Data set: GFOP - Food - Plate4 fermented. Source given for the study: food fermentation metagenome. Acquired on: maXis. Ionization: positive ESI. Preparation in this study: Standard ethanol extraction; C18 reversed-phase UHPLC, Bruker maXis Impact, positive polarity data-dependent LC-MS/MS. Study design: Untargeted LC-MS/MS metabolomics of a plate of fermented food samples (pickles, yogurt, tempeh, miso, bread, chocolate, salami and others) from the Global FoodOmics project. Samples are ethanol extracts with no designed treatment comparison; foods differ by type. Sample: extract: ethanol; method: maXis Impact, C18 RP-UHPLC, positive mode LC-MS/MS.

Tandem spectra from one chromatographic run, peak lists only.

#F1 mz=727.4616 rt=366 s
m/z,relative abundance
412.2447,100
483.2819,90
394.2349,61
313.1781,48
413.2475,26
484.2836,26
295.1648,22
395.2412,19
384.2533,12
157.1337,12

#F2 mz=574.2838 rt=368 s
m/z,relative abundance
478.2927,100
432.2815,67
574.2896,38
571.3016,32
572.2188,31
379.2278,25
479.2930,22

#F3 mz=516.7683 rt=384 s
m/z,relative abundance
184.0731,100
481.2504,34
516.7695,23
353.6719,11
481.7501,10
459.2386,8
472.2437,7
205.0543,6
482.2567,5
125.0007,5

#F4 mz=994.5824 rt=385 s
m/z,relative abundance
483.2814,100
596.3666,42
412.2445,38
484.2845,27
512.3104,27
597.3672,16
709.4449,11
583.3525,11
394.2311,10
413.2468,9

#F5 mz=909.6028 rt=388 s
m/z,relative abundance
576.3774,100
665.4263,97
477.3080,79
295.2011,77
394.2719,73
495.3180,50
577.3790,41
666.4255,40
594.3881,36
182.1174,34

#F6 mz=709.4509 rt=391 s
m/z,relative abundance
394.2337,100
295.1643,60
465.2706,40
395.2368,26
296.1678,12
72.0826,9
183.1121,9
466.2740,8
185.1267,8
578.3553,7

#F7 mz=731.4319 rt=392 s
m/z,relative abundance
731.4317,100
618.3538,14
337.2747,13
619.3473,10
505.2538,7
441.1338,5

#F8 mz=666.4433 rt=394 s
m/z,relative abundance
325.2112,100
438.2985,71
86.0967,33
622.0258,30
326.2142,23
297.2130,21
439.2982,18
229.1545,17
663.3502,11
410.3002,9

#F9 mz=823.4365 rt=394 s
m/z,relative abundance
325.2124,100
438.2956,84
86.0974,28
439.2994,27
551.3801,23
531.2571,21
278.1128,20
297.2162,17
136.0741,16
326.2156,16

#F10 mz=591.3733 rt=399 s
m/z,relative abundance
591.3743,100
478.2919,55
479.2919,20
313.2746,17
365.2046,14
283.0206,11
432.2879,9
314.2825,5
588.2446,5

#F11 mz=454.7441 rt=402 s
m/z,relative abundance
381.2096,100
120.0801,51
352.7004,48
381.7112,42
454.7420,38
353.2022,37
329.6943,16
358.2064,14
382.2122,11
330.1977,9

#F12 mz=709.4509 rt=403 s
m/z,relative abundance
366.2388,100
465.2714,55
394.2345,52
367.2411,25
466.2739,16
578.3514,9
395.2339,9
709.4517,4
368.2395,4
184.0717,4

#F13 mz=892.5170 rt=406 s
m/z,relative abundance
892.5160,100
745.4445,6
439.3017,4
438.2991,4
321.1651,4
320.1628,3
326.2163,3
746.4452,2
136.0720,2
325.2102,2

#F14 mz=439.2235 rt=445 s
m/z,relative abundance
439.2213,100
176.9921,28

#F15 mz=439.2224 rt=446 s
m/z,relative abundance
439.2225,100
176.9928,18
195.0030,3

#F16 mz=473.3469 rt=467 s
m/z,relative abundance
473.3438,100
449.1960,10
136.9317,5
154.9386,5
467.2055,4

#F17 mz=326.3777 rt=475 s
m/z,relative abundance
326.3783,100
186.2223,21
187.2218,3
184.2084,2

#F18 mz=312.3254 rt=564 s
m/z,relative abundance
312.3259,100
88.0752,13

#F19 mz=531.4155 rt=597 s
m/z,relative abundance
164.0701,100
174.0535,37
394.3656,31
152.0709,29
122.0586,26
146.0587,20
340.3565,11
165.0723,11
192.0649,10
180.0654,8

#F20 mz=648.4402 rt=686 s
m/z,relative abundance
648.4424,100
555.3793,5
458.9212,4

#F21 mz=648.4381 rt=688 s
m/z,relative abundance
648.4416,100
632.4149,5

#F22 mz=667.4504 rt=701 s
m/z,relative abundance
667.4487,100
651.7692,10
651.4097,7
132.9877,6
417.2527,6
652.4481,6

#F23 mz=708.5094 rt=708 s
m/z,relative abundance
663.4540,100
551.3286,76
607.3907,69
495.2653,48
664.4581,38
608.3964,31
552.3350,24
496.2721,13
439.2058,11
665.4633,10

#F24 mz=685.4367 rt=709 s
m/z,relative abundance
685.4366,100

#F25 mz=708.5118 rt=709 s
m/z,relative abundance
607.3913,100
551.3304,82
663.4547,79
495.2654,64
664.4550,45
552.3313,39
608.3973,36
496.2656,17
439.2021,9
553.3292,8

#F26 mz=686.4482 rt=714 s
m/z,relative abundance
686.4466,100
683.4316,5
671.1262,5

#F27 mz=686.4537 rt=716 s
m/z,relative abundance
686.4497,100
452.2833,7
670.7918,6

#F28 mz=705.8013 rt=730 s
m/z,relative abundance
705.8010,100
690.1309,8
475.2961,7
690.4656,6

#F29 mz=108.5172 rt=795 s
m/z,relative abundance
99.9472,100
90.9480,54
57.9376,53
106.0147,50
87.0048,34
88.0047,29
97.0096,27
100.9447,21
101.9489,17

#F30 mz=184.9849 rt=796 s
m/z,relative abundance
116.9707,100
97.9683,77
113.9629,69
131.9733,42
118.9416,35
118.9665,33
117.9787,23
136.9520,22
126.9656,21
56.9447,13
